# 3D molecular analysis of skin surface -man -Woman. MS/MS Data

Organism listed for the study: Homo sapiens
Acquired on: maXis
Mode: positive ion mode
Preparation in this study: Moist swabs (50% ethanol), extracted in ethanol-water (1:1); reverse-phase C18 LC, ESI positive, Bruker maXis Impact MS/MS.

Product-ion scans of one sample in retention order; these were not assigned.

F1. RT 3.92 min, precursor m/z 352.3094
114.090,75 | 205.998,48 | 209.753,31 | 221.118,55 | 223.094,40 | 224.254,31 | 257.176,48 | 261.119,91 | 268.129,52 | 279.072,93 | 284.351,42 | 292.951,57 | 307.111,61 | 313.205,67 | 318.253,63 | 333.202,100 | 334.234,64 | 335.209,48 | 342.141,76 | 343.098,81 | 349.191,43 | 350.196,36

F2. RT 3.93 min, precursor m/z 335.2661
113.061,73 | 133.073,63 | 152.066,46 | 167.072,72 | 179.181,58 | 193.077,69 | 218.073,70 | 219.141,69 | 222.078,59 | 231.983,42 | 237.041,54 | 245.119,58 | 249.981,56 | 257.026,55 | 257.077,66 | 269.072,56 | 271.089,51 | 273.009,80 | 277.107,39 | 279.052,38 | 333.165,100 | 333.202,59

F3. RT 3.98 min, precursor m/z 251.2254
107.088,96 | 111.086,87 | 117.999,73 | 148.045,69 | 155.055,58 | 160.985,75 | 161.096,22 | 193.976,44 | 199.030,80 | 208.939,100 | 209.008,60 | 229.812,100 | 233.072,71 | 238.885,60 | 249.091,71

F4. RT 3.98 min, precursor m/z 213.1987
95.967,14 | 107.086,93 | 122.987,80 | 125.982,61 | 130.025,59 | 132.975,71 | 135.126,46 | 141.089,57 | 153.947,57 | 169.820,9 | 172.953,88 | 179.112,82 | 188.059,59 | 194.079,89 | 195.073,100 | 195.109,77 | 198.116,71 | 201.087,39

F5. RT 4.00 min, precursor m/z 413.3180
98.862,96 | 145.063,92 | 147.078,94 | 151.106,79 | 154.095,90 | 154.819,81 | 193.082,98 | 203.828,58 | 205.128,62 | 233.887,100 | 275.114,81 | 280.010,58 | 295.193,81 | 299.034,83 | 329.201,56 | 357.216,75 | 367.091,75 | 392.363,60 | 395.198,62 | 396.247,60 | 397.210,73 | 411.255,85

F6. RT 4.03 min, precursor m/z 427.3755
107.088,90 | 147.078,83 | 177.057,69 | 184.972,77 | 221.074,62 | 255.885,83 | 338.192,52 | 351.228,60 | 363.228,73 | 371.097,83 | 372.041,90 | 375.063,54 | 376.158,40 | 398.977,48 | 411.231,100 | 411.380,58 | 414.056,19 | 421.710,54 | 424.047,50 | 425.253,75 | 425.285,56

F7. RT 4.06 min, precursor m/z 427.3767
133.067,69 | 167.095,72 | 175.082,49 | 209.120,71 | 224.820,53 | 306.084,74 | 324.137,51 | 335.206,46 | 341.196,100 | 350.941,46 | 363.069,76 | 383.117,84 | 386.114,81 | 391.280,51 | 394.858,43 | 395.238,68 | 397.936,57 | 406.110,81 | 407.230,53 | 408.262,57 | 425.232,62 | 425.293,59

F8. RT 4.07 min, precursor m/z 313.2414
118.077,24 | 134.923,24 | 151.111,24 | 158.127,23 | 161.128,28 | 184.950,26 | 212.201,100 | 213.204,38 | 219.093,22 | 231.053,32 | 235.045,28 | 244.136,22 | 251.159,24 | 261.959,32 | 264.121,26 | 271.045,34 | 273.045,25 | 277.068,28 | 284.150,30 | 288.936,24 | 291.689,26 | 311.134,21

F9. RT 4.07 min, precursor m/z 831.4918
121.064,85 | 137.065,83 | 167.064,92 | 181.050,75 | 205.044,81 | 230.111,91 | 232.071,85 | 256.111,87 | 368.048,89 | 417.145,91 | 421.116,89 | 469.193,83 | 589.614,77 | 689.129,81 | 705.226,100 | 720.841,79 | 743.919,85 | 760.645,89 | 787.710,83 | 788.174,100 | 788.308,92 | 828.476,79

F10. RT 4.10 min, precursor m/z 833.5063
137.062,63 | 205.964,55 | 279.058,61 | 290.179,60 | 325.112,55 | 371.032,56 | 373.066,57 | 377.124,64 | 382.455,60 | 405.156,56 | 447.142,59 | 485.753,67 | 521.604,59 | 589.663,72 | 593.505,61 | 667.166,68 | 720.708,59 | 774.038,59 | 791.221,63 | 805.303,68 | 831.283,100 | 831.807,64

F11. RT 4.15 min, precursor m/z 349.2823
147.011,58 | 154.011,55 | 159.089,68 | 183.791,48 | 204.007,67 | 219.892,85 | 235.744,76 | 243.185,100 | 251.174,59 | 264.752,71 | 283.175,71 | 284.180,71 | 286.028,64 | 287.123,58 | 307.069,56 | 311.264,64 | 327.203,71 | 331.243,71 | 331.942,48 | 333.162,65 | 340.153,73 | 347.157,70

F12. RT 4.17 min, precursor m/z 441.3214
146.054,52 | 181.048,55 | 195.048,58 | 235.997,50 | 259.145,72 | 277.187,75 | 293.115,75 | 304.155,50 | 315.099,60 | 317.051,55 | 320.907,58 | 354.757,58 | 355.110,98 | 367.274,52 | 380.881,78 | 388.099,48 | 395.115,53 | 399.402,58 | 424.137,100 | 439.196,78 | 439.225,63 | 439.275,75

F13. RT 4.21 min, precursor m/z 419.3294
127.148,63 | 152.032,62 | 191.072,94 | 197.118,70 | 209.114,78 | 238.191,87 | 241.139,68 | 245.939,89 | 255.087,70 | 261.103,76 | 295.169,60 | 318.136,63 | 319.145,68 | 320.063,78 | 349.099,68 | 349.366,70 | 361.864,67 | 380.229,65 | 399.151,73 | 401.216,100 | 402.222,71 | 417.217,90

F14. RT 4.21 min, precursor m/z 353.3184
93.972,77 | 113.093,77 | 158.926,62 | 161.058,85 | 183.096,90 | 207.157,100 | 219.179,100 | 220.102,62 | 230.884,56 | 239.085,90 | 261.090,85 | 261.112,89 | 269.081,62 | 295.196,64 | 300.105,60 | 309.855,98 | 311.134,77 | 317.207,67 | 327.139,77 | 334.208,77 | 347.940,62 | 351.194,94

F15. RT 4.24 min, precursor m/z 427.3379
133.103,70 | 177.118,100 | 205.125,75 | 214.888,84 | 225.110,51 | 253.026,60 | 275.345,95 | 301.130,68 | 317.172,57 | 340.028,78 | 363.050,71 | 369.218,59 | 372.455,67 | 384.181,67 | 393.223,75 | 393.251,79 | 398.166,57 | 398.965,57 | 411.202,57 | 411.279,56 | 413.238,81 | 425.242,84

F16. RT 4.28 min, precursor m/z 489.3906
99.137,57 | 151.109,65 | 157.095,47 | 191.036,49 | 201.980,51 | 236.132,73 | 246.139,51 | 305.176,66 | 309.207,76 | 353.193,69 | 359.231,58 | 373.081,58 | 401.106,61 | 405.289,55 | 406.186,61 | 409.220,49 | 449.147,50 | 455.146,62 | 456.046,54 | 477.922,100 | 484.109,69 | 487.214,58

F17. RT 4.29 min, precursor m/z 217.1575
123.073,52 | 151.013,30 | 161.025,72 | 163.847,14 | 163.878,28 | 164.071,38 | 164.102,37 | 174.987,45 | 176.977,68 | 177.006,52 | 181.031,100 | 182.128,14 | 199.946,25 | 204.183,51

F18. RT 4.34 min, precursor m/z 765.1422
113.057,76 | 133.092,91 | 166.089,64 | 199.120,74 | 221.135,74 | 242.026,63 | 262.162,67 | 307.094,64 | 307.153,71 | 415.178,61 | 448.654,77 | 529.308,81 | 548.736,70 | 646.712,64 | 695.926,70 | 721.221,80 | 742.926,100 | 752.676,90 | 758.468,66 | 762.722,76 | 762.941,94 | 763.276,61

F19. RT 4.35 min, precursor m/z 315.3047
185.140,78 | 195.070,55 | 211.087,63 | 211.995,63 | 223.897,23 | 227.073,69 | 242.255,56 | 253.095,61 | 256.710,100

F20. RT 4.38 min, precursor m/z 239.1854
111.086,98 | 150.191,73 | 160.060,55 | 170.978,82 | 177.007,69 | 177.118,100 | 180.144,98 | 190.993,92 | 197.003,71 | 222.779,82

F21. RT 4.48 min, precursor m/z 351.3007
168.973,39 | 196.970,38 | 197.179,57 | 220.814,30 | 247.831,50 | 250.173,33 | 255.256,40 | 262.981,30 | 282.051,67 | 290.084,36 | 293.173,50 | 308.900,37 | 311.005,50 | 349.187,44 | 349.197,100

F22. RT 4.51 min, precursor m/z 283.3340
112.966,28 | 126.976,69 | 137.090,59 | 149.129,67 | 153.116,100 | 210.010,96 | 223.094,67 | 225.152,93 | 245.110,76 | 249.192,37 | 263.239,39 | 268.968,70 | 276.079,48 | 280.070,22

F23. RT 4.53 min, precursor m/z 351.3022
152.148,15 | 159.851,66 | 199.171,82 | 218.170,71 | 226.045,74 | 246.920,52 | 260.936,52 | 289.143,65 | 293.210,60 | 299.878,94 | 330.379,97 | 349.162,55 | 349.202,100

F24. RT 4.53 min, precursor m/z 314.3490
113.136,77 | 192.950,66 | 206.253,79 | 207.833,55 | 221.000,20 | 223.091,93 | 226.084,52 | 236.233,61 | 241.191,59 | 255.078,64 | 255.106,86 | 271.132,71 | 278.245,55 | 278.268,73 | 279.248,100 | 298.274,54 | 312.210,68

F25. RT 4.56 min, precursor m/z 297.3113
97.068,50 | 107.053,61 | 113.971,52 | 139.153,29 | 182.056,38 | 226.974,30 | 227.931,35 | 237.004,20 | 239.116,33 | 254.954,42 | 257.029,29 | 257.248,100 | 258.256,36 | 267.104,19 | 276.254,33 | 277.174,7 | 277.237,8 | 279.132,32 | 295.189,41 | 295.222,50 | 295.229,25 | 295.242,36

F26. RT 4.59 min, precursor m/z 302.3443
97.070,14 | 105.069,9 | 110.063,10 | 121.064,9 | 132.141,9 | 155.839,10 | 183.177,10 | 241.993,12 | 242.975,14 | 244.086,9 | 248.243,13 | 253.026,13 | 254.202,11 | 259.062,10 | 259.111,9 | 259.248,9 | 264.228,11 | 266.245,100 | 267.253,21 | 284.256,16 | 285.181,10 | 287.228,10

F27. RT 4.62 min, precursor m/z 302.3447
107.086,33 | 121.066,29 | 136.079,25 | 152.990,24 | 157.128,42 | 172.096,27 | 186.045,27 | 207.019,29 | 209.045,29 | 209.148,26 | 218.991,29 | 219.067,27 | 230.036,30 | 235.091,26 | 238.127,36 | 259.097,33 | 263.119,31 | 264.231,30 | 266.253,100 | 284.244,25 | 285.278,25 | 300.222,27

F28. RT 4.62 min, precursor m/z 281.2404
98.988,60 | 99.997,31 | 130.072,44 | 133.074,37 | 179.011,55 | 180.091,43 | 210.890,44 | 211.078,100 | 221.960,47 | 225.146,49 | 235.139,40 | 237.102,46 | 237.209,60 | 243.226,35 | 255.068,42 | 255.090,40 | 260.075,42 | 263.242,34 | 265.257,44 | 273.137,60 | 279.065,36 | 279.154,67

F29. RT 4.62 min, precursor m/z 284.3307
78.869,87 | 108.089,72 | 133.927,100 | 160.128,77 | 163.148,79 | 164.985,72 | 172.125,94 | 187.029,28 | 206.934,75 | 213.182,60 | 218.158,68 | 226.237,77 | 244.995,68 | 249.007,81 | 259.270,11 | 261.032,55 | 263.010,77 | 263.107,72 | 265.251,89 | 282.208,75

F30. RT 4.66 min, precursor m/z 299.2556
86.913,34 | 122.036,47 | 141.093,52 | 205.122,34 | 214.081,52 | 221.190,51 | 239.239,38 | 240.244,40 | 244.301,6 | 257.106,48 | 257.246,100 | 275.253,51 | 295.309,51
